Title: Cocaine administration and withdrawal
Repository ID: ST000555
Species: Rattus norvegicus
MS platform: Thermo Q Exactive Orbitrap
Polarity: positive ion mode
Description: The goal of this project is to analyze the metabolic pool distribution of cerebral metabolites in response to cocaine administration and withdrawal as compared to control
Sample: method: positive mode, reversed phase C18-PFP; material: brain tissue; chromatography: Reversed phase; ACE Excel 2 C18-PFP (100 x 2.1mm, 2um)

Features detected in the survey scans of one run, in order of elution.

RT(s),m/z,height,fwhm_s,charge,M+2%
37,810.5,4.1e4,4,-,-
37,620.8,4.1e4,4,-,-
37,544.3,4.0e4,3,-,-
37,695.7,3.9e4,3,-,-
37,725.4,3.9e4,3,-,-
37,807.6,3.9e4,2,-,-
37,604.6,3.8e4,3,-,-
37,830.5,3.8e4,4,-,-
37,861.7,3.8e4,2,-,-
37,982.7,3.8e4,2,-,-
37,555.2,3.7e4,7,-,-
37,840.8,3.7e4,3,-,-
37,873.4,3.7e4,3,-,-
37,572.9,3.7e4,6,-,-
37,904.9,3.7e4,3,-,-
37,975.5,3.7e4,3,-,-
37,570.4,3.7e4,5,-,-
37,584.6,3.5e4,3,-,-
37,196.1,3.5e4,3,-,-
37,845.9,3.5e4,4,-,-
37,707.5,3.5e4,5,1,-
37,682.9,3.5e4,3,-,-
37,823.8,3.5e4,4,-,-
37,776.8,3.4e4,5,-,-
37,712.7,3.4e4,4,-,-
37,761.7,3.3e4,6,-,-
37,740.9,3.3e4,3,-,-
37,576.0,3.3e4,2,-,-
37,899.5,3.3e4,2,-,-
37,591.0,3.3e4,3,-,-
37,513.5,3.2e4,3,-,-
37,523.9,3.2e4,3,-,-
37,907.6,3.1e4,3,-,-
37,820.2,3.1e4,3,-,-
37,717.4,3.1e4,4,-,-
37,669.6,3.1e4,3,-,-
37,568.8,3.0e4,6,-,-
37,554.1,2.9e4,3,-,-
38,280.9,9.8e4,2,-,-
38,639.6,8.5e4,3,1,-
38,970.7,7.8e4,3,-,-
38,912.7,7.8e4,3,1,-
38,880.5,7.5e4,2,-,-
38,841.3,7.1e4,2,1,-
38,944.3,7.1e4,3,-,-
38,894.4,6.9e4,2,-,-
38,771.6,6.9e4,2,1,-
38,681.0,6.8e4,2,-,-
38,928.2,6.7e4,2,1,-
38,218.1,6.7e4,1,-,-
38,782.3,6.4e4,2,1,-
38,777.9,6.4e4,2,-,-
38,865.8,6.4e4,3,-,-
38,795.9,6.4e4,2,1,-
38,816.0,6.2e4,2,-,-
38,856.8,6.1e4,2,-,-
38,953.3,6.0e4,3,-,-
38,786.5,6.0e4,3,-,-
38,901.9,6.0e4,3,1,-
38,687.7,6.0e4,4,-,-
38,966.6,6.0e4,2,1,-
38,202.1,6.0e4,1,-,-
38,815.3,5.8e4,2,-,-
38,958.8,5.8e4,4,-,-
38,566.4,5.8e4,3,-,-
38,823.4,5.8e4,4,1,-
38,795.1,5.8e4,3,-,-
38,531.9,5.7e4,1,1,-
38,904.3,5.7e4,3,-,-
38,925.6,5.6e4,3,1,-
38,835.6,5.6e4,3,-,-
38,599.2,5.6e4,4,-,-
38,864.8,5.6e4,2,-,-
38,887.2,5.4e4,3,-,-
38,892.7,5.4e4,3,-,-
38,636.8,5.3e4,2,-,-
38,586.9,5.3e4,6,-,-
38,84.2,5.3e4,3,-,-
38,980.7,5.2e4,2,-,-
38,624.8,5.1e4,1,-,-
38,938.8,5.1e4,2,1,-
38,775.1,5.1e4,3,-,-
38,642.7,5.1e4,3,-,-
38,940.2,5.1e4,4,-,-
38,536.9,5.1e4,3,-,-
38,769.6,4.9e4,3,-,-
38,945.7,4.9e4,3,-,-
38,798.1,4.9e4,4,-,-
38,838.1,4.9e4,3,1,-
38,862.8,4.8e4,2,-,-
38,703.8,4.8e4,3,1,-
38,643.7,4.8e4,2,-,-
38,737.8,4.8e4,2,-,-
38,916.7,4.8e4,4,1,-
38,742.6,4.7e4,2,1,-
38,316.0,4.7e4,2,-,-
38,863.9,4.6e4,5,-,-
38,789.8,4.6e4,3,1,-
38,915.7,4.6e4,5,-,-
38,924.4,4.6e4,2,-,-
38,621.8,4.5e4,3,-,-
38,693.0,4.5e4,3,-,-
38,935.8,4.5e4,2,1,-
38,668.0,4.4e4,3,-,-
38,618.7,4.4e4,2,-,-
38,581.2,4.4e4,1,-,-
38,644.8,4.4e4,4,-,-
38,849.9,4.3e4,3,-,-
38,983.3,4.3e4,3,-,-
38,624.0,4.2e4,3,-,-
38,609.7,4.2e4,3,-,-
38,526.1,4.2e4,3,-,-
38,635.6,4.2e4,3,-,-
38,854.9,4.2e4,3,-,-
38,988.1,4.2e4,4,-,-
38,344.9,4.1e4,3,-,-
38,596.1,4.1e4,3,-,-
38,755.0,4.1e4,3,-,-
38,951.0,4.1e4,4,-,-
38,763.8,4.1e4,4,-,-
38,729.8,4.1e4,3,-,-
38,549.5,4.1e4,3,-,-
38,702.7,4.1e4,3,-,-
38,701.8,4.0e4,2,-,-
38,685.4,4.0e4,2,-,-
38,867.9,4.0e4,4,1,-
38,870.2,4.0e4,2,-,-
38,996.3,4.0e4,6,-,-
38,965.6,4.0e4,4,-,-
38,828.0,3.9e4,3,-,-
38,873.9,3.8e4,3,-,-
38,910.8,3.8e4,5,-,-
38,733.5,3.8e4,4,-,-
38,601.9,3.7e4,3,-,-
38,939.4,3.7e4,3,-,-
38,908.6,3.7e4,3,-,-
38,855.8,3.7e4,3,-,-
38,504.4,3.7e4,2,-,-
38,500.1,3.6e4,3,-,-
38,652.9,3.6e4,4,-,-
38,773.2,3.5e4,4,-,-
38,539.9,3.5e4,5,-,-
38,739.8,3.5e4,4,-,-
38,964.5,3.5e4,5,-,-
38,651.8,3.4e4,3,-,-
38,750.8,3.4e4,3,-,-
38,801.4,3.4e4,3,-,-
38,750.2,3.3e4,6,-,-
38,516.8,3.3e4,3,-,-
38,470.9,3.2e4,3,-,-
38,626.2,3.1e4,2,-,-
38,741.7,3.1e4,5,-,-
38,523.0,3.1e4,4,-,-
38,923.8,3.1e4,4,-,-
38,570.9,3.0e4,6,-,-
38,670.6,3.0e4,3,-,-
38,920.9,3.0e4,4,-,-
38,654.7,2.9e4,6,-,-
38,469.9,2.8e4,2,-,-
38,180.1,9.7e4,2,-,-
38,206.1,9.0e4,1,-,-
38,836.7,8.1e4,2,-,-
38,955.7,7.8e4,1,1,-
38,114.2,7.7e4,1,-,-
38,985.2,7.2e4,2,-,-
38,846.9,6.9e4,2,1,-
38,871.5,6.6e4,3,-,-
38,870.8,6.5e4,3,-,-
38,959.8,6.3e4,3,1,-
38,941.3,6.2e4,3,-,-
38,779.1,6.1e4,3,1,-
38,989.2,6.1e4,1,-,-
38,833.8,5.8e4,3,1,-
38,793.6,5.5e4,3,-,-
38,891.1,5.5e4,4,-,-
38,874.6,5.3e4,4,1,-
38,931.4,5.3e4,3,-,-
38,719.6,5.2e4,3,1,-
38,246.3,5.2e4,1,-,-
38,932.6,5.1e4,4,-,-
38,843.4,4.9e4,3,1,-
38,952.6,4.8e4,4,-,-
38,978.3,4.7e4,2,-,-
38,885.7,4.7e4,4,1,-
38,630.8,4.6e4,3,-,-
38,538.2,4.6e4,3,-,-
38,912.1,4.5e4,4,-,-
38,788.6,4.5e4,3,-,-
38,767.5,4.5e4,2,-,-
38,826.8,4.5e4,3,-,-
38,849.2,4.4e4,3,-,-
38,784.2,4.2e4,3,-,-
38,829.0,4.2e4,3,-,-
38,694.7,4.2e4,4,-,-
38,890.2,4.1e4,4,-,-
38,738.8,3.9e4,4,-,-
38,893.4,3.9e4,4,-,-
38,774.5,3.9e4,5,-,-
38,805.9,3.9e4,2,-,-
38,792.2,3.8e4,3,-,-
